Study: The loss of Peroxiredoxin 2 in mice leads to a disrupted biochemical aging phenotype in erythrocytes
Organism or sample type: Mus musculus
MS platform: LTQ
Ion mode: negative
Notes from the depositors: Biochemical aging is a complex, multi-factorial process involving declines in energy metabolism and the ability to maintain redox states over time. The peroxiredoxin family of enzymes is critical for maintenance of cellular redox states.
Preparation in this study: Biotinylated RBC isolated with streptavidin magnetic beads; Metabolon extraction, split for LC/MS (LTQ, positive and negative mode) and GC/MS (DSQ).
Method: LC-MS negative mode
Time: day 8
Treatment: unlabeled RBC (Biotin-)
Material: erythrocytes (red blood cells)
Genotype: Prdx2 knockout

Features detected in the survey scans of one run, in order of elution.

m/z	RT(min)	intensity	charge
313.2	6.71	2.0e3	-
362.7	6.72	2.5e3	-
315.7	6.72	1.6e3	-
338.7	6.72	1.5e3	-
268.3	6.73	1.5e3	-
286.8	6.75	2.3e3	-
266.4	6.75	1.4e3	-
106.3	6.75	1.4e4	-
156.4	6.75	4.3e3	-
278.2	6.75	1.6e3	-
332.9	6.76	1.4e3	-
330.7	6.77	1.3e3	-
328.1	6.78	1.8e3	-
274.9	6.79	1.9e3	-
146.1	6.83	9.1e3	-
261.0	6.85	1.8e3	-
326.7	6.85	1.5e3	-
262.2	6.85	1.4e3	-
352.3	6.86	1.3e3	-
312.8	6.90	1.4e3	-
315.2	6.90	1.4e3	-
258.5	6.91	2.3e3	-
294.9	6.91	1.6e3	-
350.4	6.91	1.4e3	-
111.3	6.92	3.2e3	-
330.1	6.93	1.5e3	-
286.9	6.94	1.8e3	-
314.8	6.95	1.4e3	-
272.7	6.96	1.9e3	-
268.4	6.96	1.4e3	-
204.1	6.97	1.4e3	-
280.4	6.98	1.6e3	-
324.8	6.99	1.3e3	-
216.3	7.00	2.3e3	-
330.6	7.01	1.9e3	-
325.0	7.03	1.4e3	-
240.1	7.03	1.4e3	-
311.3	7.05	1.6e3	-
414.8	7.07	1.5e3	-
314.9	7.12	1.6e3	-
298.5	7.13	2.1e3	-
330.8	7.13	1.6e3	-
268.4	7.14	1.7e3	-
333.0	7.14	1.5e3	-
350.6	7.16	1.5e3	-
287.3	7.19	1.4e3	-
280.2	7.20	1.7e3	-
273.0	7.20	1.4e3	-
326.9	7.22	2.1e3	-
244.8	7.25	2.4e3	-
363.2	7.26	2.0e3	-
316.5	7.27	2.8e3	-
362.8	7.27	2.1e3	-
272.7	7.33	2.0e3	-
351.1	7.36	1.4e3	-
328.6	7.38	1.8e3	-
222.6	7.40	2.3e3	-
408.9	7.42	1.6e3	-
326.9	7.42	1.3e3	-
287.4	7.43	1.6e3	-
